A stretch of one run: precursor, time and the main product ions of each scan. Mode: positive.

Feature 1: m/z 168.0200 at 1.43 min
61.0114:19.18%,
62.0191:9.66%,
62.9906:55.57%,
64.9864:3.83%,
72.9376:3.89%,
78.0139:100.00%,
79.0217:41.82%,
80.0097:8.37%,
90.9480:4.33%,
108.0165:36.13%,
114.9860:8.11%,
123.9914:15.42%,
124.9907:4.35%,
131.0074:3.91%,
134.9198:7.17%,
134.9561:22.00%,
138.0181:31.25%,
144.9879:23.95%,
145.9858:7.21%,
150.9510:36.45%,
152.9303:4.91%,
152.9666:24.33%

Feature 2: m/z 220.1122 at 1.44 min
61.0113:9.86%,
72.9376:6.23%,
79.0218:11.93%,
89.9401:3.79%,
90.9482:5.30%,
125.9608:2.55%,
134.9561:52.88%,
136.9541:2.13%,
142.0653:2.22%,
142.1220:2.46%,
150.9512:69.14%,
152.9669:53.27%,
159.0064:6.90%,
160.0091:6.09%,
161.0026:3.49%,
168.9617:43.02%,
174.9510:2.20%,
178.9461:36.96%,
192.9624:17.72%,
193.9697:4.20%,
196.9566:65.87%,
220.1120:100.00%

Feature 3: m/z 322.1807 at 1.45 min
84.9605:4.81%,
88.9529:5.37%,
90.9667:4.07%,
92.0653:3.65%,
180.9839:7.65%,
181.9888:4.41%,
182.9794:6.25%,
184.9773:10.74%,
232.1123:21.17%,
244.9804:7.83%,
304.1724:6.52%,
308.7909:5.27%,
322.1804:100.00%

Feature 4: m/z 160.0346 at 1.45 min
63.9984:3.93%,
65.9941:3.74%,
79.0217:71.44%,
80.0210:22.33%,
80.0251:62.94%,
81.0175:100.00%,
82.0208:68.02%,
107.0001:3.36%,
116.0052:30.20%,
117.0030:5.53%,
118.0015:9.24%,
125.0107:5.98%

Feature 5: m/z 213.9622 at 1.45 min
62.0191:7.82%,
77.0394:6.10%,
79.0218:20.95%,
90.9479:12.19%,
95.0494:59.91%,
105.0450:7.89%,
116.0050:9.60%,
136.0218:13.13%,
136.0761:21.42%,
141.0006:100.00%,
151.9592:16.44%,
153.9590:6.65%,
158.0272:64.94%,
167.9706:6.17%,
180.9846:7.06%,
195.9488:17.33%

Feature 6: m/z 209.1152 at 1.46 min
62.0189:4.97%,
71.9295:5.72%,
72.9375:3.79%,
79.0215:11.27%,
105.0332:10.00%,
123.0436:8.57%,
134.9193:15.04%,
152.9298:15.91%,
155.9539:5.36%,
167.9540:23.68%,
185.9640:72.75%,
209.1143:100.00%

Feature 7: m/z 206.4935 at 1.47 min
62.9905:24.05%,
68.0982:6.62%,
73.0654:8.55%,
78.0138:93.95%,
79.0215:100.00%,
84.0526:7.40%,
84.9597:7.67%,
102.9985:6.98%,
112.1141:7.47%,
123.9912:7.67%,
128.1067:29.71%,
134.9562:12.05%,
144.9875:65.53%,
150.9506:26.56%,
152.9673:8.78%,
155.9908:25.05%,
168.9616:11.55%,
178.9458:24.26%,
178.9597:7.67%,
183.9690:9.05%,
196.9565:48.68%

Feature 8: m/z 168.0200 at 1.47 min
61.0114:19.75%,
62.0192:10.80%,
62.9906:55.37%,
64.9864:3.28%,
72.9376:4.17%,
78.0139:100.00%,
79.0217:37.52%,
80.0097:7.76%,
90.9480:4.39%,
108.0165:34.77%,
114.9862:5.99%,
123.9914:16.69%,
124.9911:6.04%,
131.0072:3.56%,
134.9200:6.15%,
134.9561:26.68%,
138.0181:29.25%,
144.9880:25.00%,
145.9858:8.59%,
150.9510:40.75%,
152.9303:5.45%,
152.9667:23.80%

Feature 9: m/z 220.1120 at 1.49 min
61.0113:14.10%,
72.9376:4.99%,
79.0218:14.59%,
90.9479:3.65%,
92.0124:2.25%,
134.9560:77.00%,
143.0220:2.52%,
150.9509:100.00%,
152.9666:69.38%,
159.0063:7.39%,
160.0092:5.30%,
161.0014:4.60%,
168.9615:47.92%,
178.9458:50.63%,
185.1182:2.68%,
192.9624:19.29%,
192.9786:3.41%,
193.9674:3.62%,
196.9564:81.30%,
220.1121:54.35%

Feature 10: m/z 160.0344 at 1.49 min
63.9982:3.09%,
65.9941:3.25%,
79.0216:72.46%,
80.0209:21.33%,
80.0250:62.99%,
81.0174:100.00%,
82.0207:60.45%,
86.0040:2.81%,
106.9997:3.59%,
116.0051:39.77%,
117.0027:4.85%,
118.0013:11.50%,
125.0104:8.23%

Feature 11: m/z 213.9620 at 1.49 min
57.0706:14.04%,
59.0349:5.18%,
61.0114:7.50%,
62.0190:9.32%,
72.9377:6.71%,
79.0215:7.98%,
82.8878:6.99%,
90.9480:11.13%,
95.0493:64.84%,
105.0450:14.03%,
108.9588:7.08%,
136.0217:18.58%,
141.0002:100.00%,
151.9586:21.00%,
158.0268:74.51%

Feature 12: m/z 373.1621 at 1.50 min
204.2299:7.01%,
213.8854:11.73%,
220.0343:9.20%,
225.8858:28.47%,
313.8839:22.34%,
373.1622:100.00%

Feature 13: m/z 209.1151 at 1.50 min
66.9510:4.46%,
79.0216:18.57%,
90.9477:6.32%,
95.0848:5.09%,
105.0333:16.49%,
134.9196:24.60%,
152.9296:13.65%,
158.9912:5.57%,
167.9540:25.95%,
185.9637:100.00%,
197.2158:5.64%,
209.1139:55.96%

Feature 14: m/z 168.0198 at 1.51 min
61.0113:18.43%,
62.0191:9.19%,
62.9905:51.90%,
72.9377:4.32%,
78.0138:100.00%,
79.0215:39.58%,
80.0096:7.67%,
90.9477:3.42%,
108.0164:35.13%,
114.9856:4.88%,
123.9913:15.25%,
124.9907:5.55%,
125.9889:3.60%,
131.0069:3.27%,
134.9196:5.84%,
134.9558:21.29%,
138.0180:35.57%,
144.9877:26.15%,
145.9857:5.76%,
150.9508:38.23%,
152.9664:22.00%,
155.9544:3.45%

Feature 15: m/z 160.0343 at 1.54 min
63.9983:3.81%,
65.9941:4.63%,
79.0216:78.37%,
80.0208:21.00%,
80.0249:67.87%,
81.0173:100.00%,
82.0206:63.57%,
86.0036:2.86%,
106.9997:5.18%,
116.0050:47.75%,
117.0028:10.21%,
118.0013:11.63%,
125.0103:10.23%,
127.0065:3.59%

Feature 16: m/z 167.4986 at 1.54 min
61.0112:18.58%,
62.0190:8.93%,
62.9905:53.22%,
69.0703:45.61%,
78.0137:100.00%,
79.0215:38.50%,
84.9599:5.95%,
99.0439:4.48%,
107.0854:4.14%,
108.0163:22.31%,
114.9859:8.41%,
121.1008:10.51%,
123.9912:17.40%,
134.9194:6.85%,
134.9557:22.39%,
138.0179:19.21%,
139.1115:4.41%,
144.9875:30.83%,
149.0960:4.61%,
150.9507:40.06%,
152.9303:4.93%,
152.9664:22.74%

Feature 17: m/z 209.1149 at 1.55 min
56.9356:4.13%,
60.9264:4.41%,
79.0216:15.38%,
90.9482:10.80%,
96.8837:4.91%,
105.0337:12.16%,
107.0848:5.13%,
123.0438:7.75%,
134.9196:28.64%,
152.9301:20.51%,
155.9538:8.56%,
167.9542:33.20%,
185.9644:100.00%,
209.1148:77.15%

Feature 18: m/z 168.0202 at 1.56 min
61.0113:20.13%,
62.0190:12.10%,
62.9905:55.81%,
69.0704:9.55%,
70.0738:3.84%,
78.0138:100.00%,
79.0215:43.16%,
80.0097:7.01%,
90.9477:4.57%,
108.0163:35.62%,
114.9860:6.95%,
123.9912:16.02%,
124.9910:7.77%,
131.0067:3.48%,
134.9198:5.65%,
134.9558:24.05%,
138.0180:32.84%,
144.9875:22.35%,
145.9853:6.06%,
150.9508:35.35%,
152.9301:4.84%,
152.9665:25.59%

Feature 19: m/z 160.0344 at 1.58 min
63.9983:4.27%,
65.9942:2.97%,
76.9988:2.35%,
79.0217:79.15%,
80.0210:22.67%,
80.0251:66.36%,
81.0174:100.00%,
82.0208:66.06%,
86.0039:4.23%,
95.0092:2.73%,
107.0001:5.31%,
116.0052:57.71%,
117.0031:9.36%,
118.0015:12.43%,
125.0105:13.18%,
127.0072:3.14%

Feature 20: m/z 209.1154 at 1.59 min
79.0216:18.47%,
90.9482:5.73%,
93.0695:4.70%,
105.0339:15.15%,
123.0441:10.58%,
125.9609:4.61%,
134.9195:24.79%,
137.9434:7.00%,
152.9303:13.93%,
167.9528:22.24%,
185.9643:100.00%,
209.1151:51.27%

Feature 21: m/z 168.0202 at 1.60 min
61.0113:19.73%,
62.0191:9.05%,
62.9905:50.44%,
64.9863:4.29%,
72.9377:3.73%,
78.0138:100.00%,
79.0216:41.87%,
80.0095:8.21%,
107.0856:3.83%,
108.0164:35.94%,
114.9859:4.49%,
123.9913:12.87%,
124.9906:5.87%,
131.0070:4.00%,
134.9193:5.99%,
134.9559:20.32%,
138.0179:33.86%,
144.9877:23.06%,
145.9857:8.70%,
150.9509:39.06%,
152.9308:4.28%,
152.9664:21.24%

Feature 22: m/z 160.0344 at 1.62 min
63.9983:3.49%,
65.9941:4.67%,
79.0216:78.96%,
80.0209:24.23%,
80.0250:63.33%,
81.0174:100.00%,
82.0207:69.82%,
86.0039:4.81%,
95.0090:3.13%,
107.0000:7.96%,
107.9977:2.10%,
116.0051:75.73%,
117.0029:10.43%,
118.0014:13.60%,
118.9999:2.67%,
125.0105:16.56%,
126.0083:3.34%,
127.0069:3.00%

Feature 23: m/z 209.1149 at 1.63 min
72.9374:1.94%,
73.0652:2.41%,
79.0216:7.82%,
87.9272:1.85%,
94.9590:1.79%,
105.0334:6.46%,
123.0433:3.98%,
134.9195:11.44%,
152.9300:7.82%,
155.9536:3.79%,
167.9543:10.86%,
185.9640:41.26%,
209.1144:100.00%

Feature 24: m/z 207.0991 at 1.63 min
57.0341:4.35%,
59.0497:16.99%,
61.0112:6.69%,
62.9905:8.98%,
73.0652:100.00%,
78.0138:26.90%,
79.0215:21.01%,
93.0705:3.96%,
94.8803:3.76%,
109.1390:3.30%,
144.9877:10.00%,
145.9861:4.31%,
150.9505:7.42%,
155.9903:5.93%,
168.9617:3.98%,
178.9455:10.30%,
183.9689:4.14%,
194.0990:4.14%,
196.9555:19.43%,
207.0993:23.65%

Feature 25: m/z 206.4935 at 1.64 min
59.0499:9.88%,
61.0116:4.03%,
62.9906:9.81%,
73.0653:100.00%,
78.0137:35.96%,
79.0216:36.89%,
84.9599:7.29%,
105.9569:3.77%,
128.1072:11.37%,
134.9561:4.88%,
143.0739:4.10%,
144.9876:24.26%,
154.9944:3.86%,
155.9912:3.95%,
164.1064:4.45%,
168.9610:6.48%,
178.9458:8.70%,
182.9801:5.66%,
183.9688:6.22%,
196.9567:18.92%

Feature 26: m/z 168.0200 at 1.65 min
61.0112:18.88%,
62.0191:9.94%,
62.9905:53.27%,
64.9862:4.00%,
72.9376:3.95%,
78.0137:100.00%,
79.0215:43.70%,
80.0094:5.47%,
90.9478:3.24%,
108.0163:40.41%,
114.9860:6.34%,
123.9912:17.92%,
124.9909:8.39%,
131.0064:4.96%,
134.9193:6.27%,
134.9557:21.92%,
138.0178:33.67%,
144.9875:24.24%,
145.9852:7.44%,
150.9507:39.01%,
152.9303:6.27%,
152.9664:23.60%

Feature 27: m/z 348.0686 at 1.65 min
55.9351:6.76%,
61.0112:16.69%,
62.0191:10.55%,
71.9296:5.72%,
72.9375:9.95%,
90.9480:24.93%,
91.0695:5.74%,
105.9170:23.68%,
108.9582:7.60%,
117.9168:8.22%,
118.9248:13.72%,
123.9278:9.19%,
124.9351:7.34%,
133.9481:15.43%,
135.9278:8.76%,
136.9354:8.92%,
137.9552:5.48%,
151.9589:42.11%,
165.9383:5.55%,
195.9482:100.00%,
213.9588:78.08%,
252.0431:7.51%

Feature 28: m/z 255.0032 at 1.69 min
58.9346:5.13%,
79.0218:11.58%,
98.9755:62.16%,
116.9859:55.86%,
125.1003:5.90%,
132.9608:24.34%,
134.9965:28.56%,
148.9560:33.57%,
150.9710:17.22%,
166.9665:15.77%,
176.9507:32.13%,
176.9892:18.98%,
180.0662:5.04%,
194.9610:45.65%,
194.9994:100.00%,
213.0100:16.24%,
242.8531:6.11%

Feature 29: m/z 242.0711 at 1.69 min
61.0113:12.16%,
62.0191:9.13%,
71.0547:5.16%,
84.9599:100.00%,
85.9633:24.13%,
102.9704:14.23%,
162.9737:13.85%,
163.9758:19.10%,
179.9534:6.35%,
180.9837:61.04%,
181.9867:61.13%,
182.0502:9.01%,
188.1275:6.09%,
198.9941:16.16%,
199.9975:7.74%,
242.0707:13.07%

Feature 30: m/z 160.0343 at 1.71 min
63.9983:3.49%,
65.9940:3.49%,
76.9987:2.24%,
79.0216:77.54%,
80.0208:23.57%,
80.0250:67.24%,
81.0173:100.00%,
82.0206:64.26%,
86.0039:5.97%,
95.0090:3.94%,
97.9949:2.19%,
106.9999:10.71%,
107.9977:2.09%,
108.9948:2.24%,
116.0050:93.12%,
117.0027:13.96%,
118.0013:13.07%,
125.0103:17.22%,
126.0082:2.29%

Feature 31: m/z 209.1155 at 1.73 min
79.0217:18.23%,
90.9479:6.42%,
105.0333:13.12%,
123.0437:8.34%,
134.9193:29.20%,
137.9425:6.03%,
149.0960:5.48%,
152.9299:12.46%,
167.9539:28.08%,
185.9641:100.00%,
209.1145:99.80%

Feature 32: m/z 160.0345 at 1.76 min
63.9983:3.72%,
65.9941:3.81%,
79.0217:73.78%,
80.0209:21.57%,
80.0250:62.35%,
81.0174:100.00%,
82.0207:62.84%,
86.0039:6.77%,
95.0093:3.73%,
107.0000:13.28%,
113.9633:2.06%,
116.0052:97.95%,
117.0029:15.76%,
118.0015:12.82%,
118.9996:2.09%,
125.0105:17.27%,
126.0084:2.96%,
127.0068:2.88%

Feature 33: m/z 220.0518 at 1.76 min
61.0113:13.71%,
72.9376:6.13%,
79.0217:22.61%,
90.9481:4.48%,
116.0051:31.35%,
121.0413:4.99%,
125.0103:8.22%,
131.0854:7.61%,
134.9560:65.43%,
134.9784:8.52%,
142.0377:16.97%,
149.0961:6.51%,
150.9510:100.00%,
151.0428:9.00%,
152.9667:71.73%,
152.9888:8.22%,
168.9614:55.08%,
172.0385:6.29%,
178.9460:47.73%,
192.9613:20.02%,
196.9565:88.77%,
212.9917:5.85%

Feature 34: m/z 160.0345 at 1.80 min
63.9982:2.56%,
65.9940:2.50%,
79.0216:60.16%,
80.0208:16.81%,
80.0249:48.83%,
81.0173:74.85%,
82.0206:49.68%,
86.0038:5.29%,
95.0091:5.25%,
106.9998:9.82%,
108.9954:2.26%,
116.0050:100.00%,
117.0027:12.43%,
118.0013:11.78%,
125.0103:18.33%,
126.0085:2.08%,
127.0070:2.26%

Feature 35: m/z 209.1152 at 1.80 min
71.9299:6.53%,
79.0216:16.48%,
79.0549:5.99%,
79.1105:4.33%,
90.9478:7.33%,
96.8865:5.42%,
105.0332:18.86%,
118.1303:4.99%,
123.0437:15.09%,
134.9197:26.56%,
145.1645:5.01%,
152.9301:15.64%,
160.9622:5.22%,
162.0041:4.84%,
167.9536:27.93%,
185.9641:100.00%,
191.1068:6.01%,
209.1146:38.35%

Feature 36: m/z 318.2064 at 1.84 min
84.9600:45.34%,
102.9702:5.79%,
162.9734:29.76%,
166.0862:14.23%,
180.9840:100.00%,
198.9946:16.14%,
204.0001:2.22%,
240.9871:38.77%,
258.9975:2.75%,
318.2064:3.23%

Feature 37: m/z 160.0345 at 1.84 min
63.9983:2.47%,
76.9987:2.44%,
79.0216:53.66%,
80.0209:13.92%,
80.0250:45.95%,
81.0174:66.75%,
82.0207:43.65%,
86.0039:7.17%,
95.0089:5.74%,
106.9998:8.54%,
108.9953:2.20%,
116.0051:100.00%,
117.0027:15.44%,
118.0014:14.93%,
125.0104:22.11%,
126.0080:3.16%,
127.0067:3.19%

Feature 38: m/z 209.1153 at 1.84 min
79.0215:22.81%,
90.9477:5.54%,
92.0121:6.04%,
105.0335:25.10%,
123.0437:15.21%,
133.1014:5.83%,
134.9194:34.69%,
145.0423:8.18%,
152.9300:25.68%,
167.9534:33.64%,
168.0946:5.97%,
185.9642:100.00%,
201.2098:5.53%,
209.1143:21.80%

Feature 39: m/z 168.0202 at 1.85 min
61.0113:23.29%,
62.0191:13.73%,
62.9905:57.96%,
64.9862:4.11%,
72.9376:4.36%,
78.0138:100.00%,
79.0216:48.07%,
80.0097:7.66%,
90.9480:3.68%,
108.0164:38.45%,
114.9859:5.94%,
123.9913:21.15%,
124.9912:10.03%,
131.0073:5.04%,
134.9194:7.92%,
134.9559:21.94%,
138.0180:34.86%,
144.9878:26.46%,
145.9861:8.56%,
150.9508:38.92%,
152.9307:6.22%,
152.9664:24.63%

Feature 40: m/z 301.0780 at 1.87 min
55.9352:4.47%,
56.9654:7.69%,
61.0113:8.59%,
62.0191:84.81%,
71.9297:9.16%,
72.9377:3.70%,
90.9479:4.76%,
105.9169:3.81%,
134.9195:5.66%,
151.9583:10.43%,
161.9436:9.12%,
178.9462:4.41%,
179.9534:18.47%,
180.9841:5.81%,
189.0430:7.05%,
196.9566:4.10%,
207.0538:9.39%,
223.9431:100.00%,
241.0741:29.93%,
241.9535:23.50%,
259.0846:26.88%,
301.0775:10.74%

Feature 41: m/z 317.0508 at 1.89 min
55.9628:2.13%,
60.9485:2.14%,
61.0113:6.08%,
70.9582:2.78%,
88.9686:2.49%,
90.9479:3.17%,
92.0048:2.20%,
142.9784:2.65%,
150.9509:6.43%,
180.9943:2.96%,
193.0321:3.43%,
239.0372:15.98%,
255.1539:2.91%,
257.0473:26.27%,
284.0166:7.34%,
299.0399:100.00%,
302.0271:3.22%,
317.0504:19.76%

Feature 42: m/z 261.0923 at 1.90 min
61.0114:4.37%,
62.0190:4.21%,
79.0218:8.33%,
98.9843:100.00%,
124.9367:2.61%,
127.0154:72.51%,
154.9468:8.19%,
155.0468:54.98%,
156.9623:4.35%,
172.9568:3.33%,
174.9509:5.59%,
183.0779:83.89%,
190.9458:2.56%,
192.9621:92.68%,
193.9701:42.58%,
196.9565:3.46%,
200.9529:7.06%,
237.9595:63.87%,
238.9599:2.65%

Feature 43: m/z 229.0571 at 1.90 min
56.9655:6.99%,
58.0573:2.68%,
61.0113:6.91%,
63.9986:3.28%,
79.0218:100.00%,
116.0052:10.27%,
123.1167:5.87%,
150.9512:13.06%,
152.9886:4.11%,
168.9619:6.51%,
180.9450:3.12%,
189.0436:6.68%,
203.1160:2.89%,
215.0957:6.76%

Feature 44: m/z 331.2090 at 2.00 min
74.0176:7.16%,
79.0803:6.60%,
177.1144:7.92%,
225.0787:10.21%,
253.0745:13.60%,
331.2086:100.00%

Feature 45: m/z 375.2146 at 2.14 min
92.0060:10.09%,
297.9143:8.85%,
375.2149:100.00%

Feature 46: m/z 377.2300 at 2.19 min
92.0110:10.25%,
100.1211:5.67%,
168.9613:5.81%,
249.2144:5.74%,
377.2298:100.00%

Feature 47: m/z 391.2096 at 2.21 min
71.0864:7.35%,
79.0218:5.37%,
149.0233:37.89%,
149.8688:4.18%,
192.9118:4.36%,
252.9151:14.23%,
270.9253:8.06%,
368.9045:6.77%,
391.2103:100.00%

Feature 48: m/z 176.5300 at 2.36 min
86.0040:4.33%,
95.0091:3.24%,
97.9944:2.14%,
107.0001:13.39%,
116.0053:100.00%,
117.0029:10.63%,
125.0106:18.90%,
126.0083:2.27%,
137.0017:5.56%,
146.0070:16.85%,
147.0049:2.65%,
152.9894:3.13%,
163.0390:9.58%

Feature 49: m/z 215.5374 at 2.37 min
56.9655:11.07%,
70.9811:7.15%,
74.9760:2.92%,
88.9916:4.49%,
95.0496:2.46%,
133.0287:4.22%,
134.9787:22.95%,
135.0440:2.37%,
142.0044:2.10%,
144.0260:4.63%,
152.9892:30.32%,
156.0157:6.02%,
163.0390:100.00%,
164.0422:9.78%,
165.0221:53.12%,
167.0050:12.62%,
171.0002:5.11%,
174.0273:72.51%,
185.0168:4.27%,
195.0241:3.30%

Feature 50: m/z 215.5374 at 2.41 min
56.9656:14.34%,
70.9809:6.72%,
74.9759:2.30%,
88.9914:4.19%,
95.0496:3.07%,
133.0285:3.56%,
134.9787:24.96%,
135.0438:2.61%,
142.0043:2.10%,
144.0254:4.73%,
152.9894:30.62%,
156.0169:4.63%,
163.0390:100.00%,
164.0424:8.75%,
165.0221:62.55%,
167.0048:12.98%,
170.9994:5.22%,
174.0274:81.84%,
185.0155:3.87%,
192.9632:2.05%,
195.0235:3.08%

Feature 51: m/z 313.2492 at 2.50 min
88.0760:24.33%,
109.1011:8.56%,
143.1061:7.00%,
192.9112:7.32%,
210.9209:7.09%,
252.9140:10.28%,
313.2487:100.00%

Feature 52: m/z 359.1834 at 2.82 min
100.9003:14.44%,
249.1451:20.21%,
325.2771:13.57%,
359.1814:100.00%

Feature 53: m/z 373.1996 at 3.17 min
66.8836:4.22%,
74.9546:4.89%,
82.0579:4.37%,
92.0056:10.40%,
225.8852:10.62%,
232.9290:6.05%,
241.0189:5.92%,
244.0568:4.74%,
263.1252:10.71%,
278.7713:5.21%,
313.8848:5.78%,
373.1985:100.00%

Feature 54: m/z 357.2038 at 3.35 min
57.9112:3.56%,
61.0114:6.33%,
79.0217:4.77%,
92.0118:7.37%,
93.0702:8.22%,
107.0857:10.80%,
135.1172:6.16%,
193.1730:5.05%,
247.1295:10.27%,
278.8699:6.54%,
296.8816:9.52%,
357.2031:100.00%

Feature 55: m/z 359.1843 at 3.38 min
73.9216:4.72%,
207.0622:60.06%,
249.1464:73.64%,
359.1812:100.00%

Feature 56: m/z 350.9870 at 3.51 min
71.0498:8.97%,
79.0218:11.37%,
81.0704:10.54%,
93.0700:18.95%,
95.0489:7.54%,
107.0854:17.27%,
119.0857:9.62%,
121.1003:19.61%,
149.0959:14.57%,
160.8645:8.78%,
167.1055:10.96%,
223.1326:8.59%,
300.2333:8.82%,
315.1942:11.46%,
333.2052:10.42%,
345.7883:9.26%,
350.9866:100.00%

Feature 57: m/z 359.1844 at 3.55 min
87.0395:10.28%,
154.1122:13.48%,
207.0622:25.17%,
249.1460:78.84%,
357.4384:13.65%,
359.1810:100.00%

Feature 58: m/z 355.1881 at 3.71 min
69.0339:5.71%,
93.0701:10.10%,
107.0856:9.42%,
111.8991:5.55%,
123.1166:7.50%,
139.0829:6.26%,
193.7853:6.10%,
231.7824:5.68%,
308.8987:16.87%,
309.1050:6.81%,
355.1869:100.00%

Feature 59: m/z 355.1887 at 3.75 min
71.0495:4.41%,
81.0707:4.58%,
99.0796:4.42%,
107.0856:5.41%,
109.1009:6.62%,
119.0856:6.00%,
121.1005:5.15%,
123.1165:7.07%,
127.0750:4.66%,
127.1114:5.42%,
151.1113:4.97%,
175.8955:4.58%,
203.0676:15.94%,
218.8689:5.51%,
219.8007:4.47%,
232.9578:4.63%,
247.2673:4.53%,
297.9778:4.93%,
308.9005:10.95%,
331.9163:6.68%,
355.1873:100.00%

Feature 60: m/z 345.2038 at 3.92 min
92.0112:7.82%,
345.2030:100.00%

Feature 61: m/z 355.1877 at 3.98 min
93.0698:10.52%,
105.0701:7.59%,
107.0853:8.94%,
121.1006:9.00%,
123.1162:8.58%,
125.8800:5.91%,
135.0060:6.27%,
135.1164:9.20%,
167.1070:8.92%,
168.1102:7.06%,
205.9426:7.12%,
218.8676:8.29%,
308.8985:21.92%,
331.9162:11.18%,
355.1874:100.00%

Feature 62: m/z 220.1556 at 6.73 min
61.0112:8.99%,
70.0658:4.92%,
79.0215:7.47%,
90.9478:6.07%,
109.0757:7.31%,
111.0916:8.07%,
134.9558:61.47%,
136.0867:6.56%,
137.0822:6.32%,
138.1024:4.74%,
150.9509:100.00%,
152.9664:64.79%,
161.0823:7.00%,
162.1027:5.13%,
168.9614:42.55%,
177.1129:6.30%,
178.9458:35.72%,
179.0924:8.01%,
179.1288:5.23%,
192.9622:10.94%,
196.9563:81.88%,
220.1553:18.23%

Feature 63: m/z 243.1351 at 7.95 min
81.0450:3.72%,
95.0609:5.14%,
107.0604:4.58%,
110.0714:5.20%,
120.0555:13.50%,
122.0712:4.29%,
134.0709:6.62%,
149.0821:4.48%,
160.0867:4.17%,
161.0822:100.00%,
163.0984:5.51%,
175.0983:6.23%,
179.0932:17.52%,
200.0942:3.80%,
202.1085:69.97%,
216.1222:5.05%,
220.1192:36.06%,
226.1087:4.88%,
243.1356:42.68%

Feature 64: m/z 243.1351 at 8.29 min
95.0611:6.34%,
110.0343:4.97%,
120.0558:15.92%,
121.1391:4.91%,
127.1600:4.81%,
134.0717:7.43%,
136.0875:4.86%,
145.8959:5.05%,
149.0829:5.48%,
150.1027:5.65%,
161.0824:100.00%,
163.0974:11.86%,
175.0981:7.87%,
177.0785:5.52%,
179.0928:15.09%,
185.0830:5.56%,
202.1089:94.82%,
203.1176:10.13%,
220.1198:50.29%,
243.1360:46.12%

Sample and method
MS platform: LTQ Orbitrap
Study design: A library of purified natural compounds of plant origin from a pharmaceutical natural products collection, run as standards for MS/MS spectral library building. No experimental comparison is designed.
Preparation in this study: Purified compounds analysed on an LTQ Orbitrap in positive mode.
Run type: standard
Method: LTQ Orbitrap, positive mode
Material: purified plant natural compounds
Title: MSMS-Chooser-[PF077-STDS-01]
Repository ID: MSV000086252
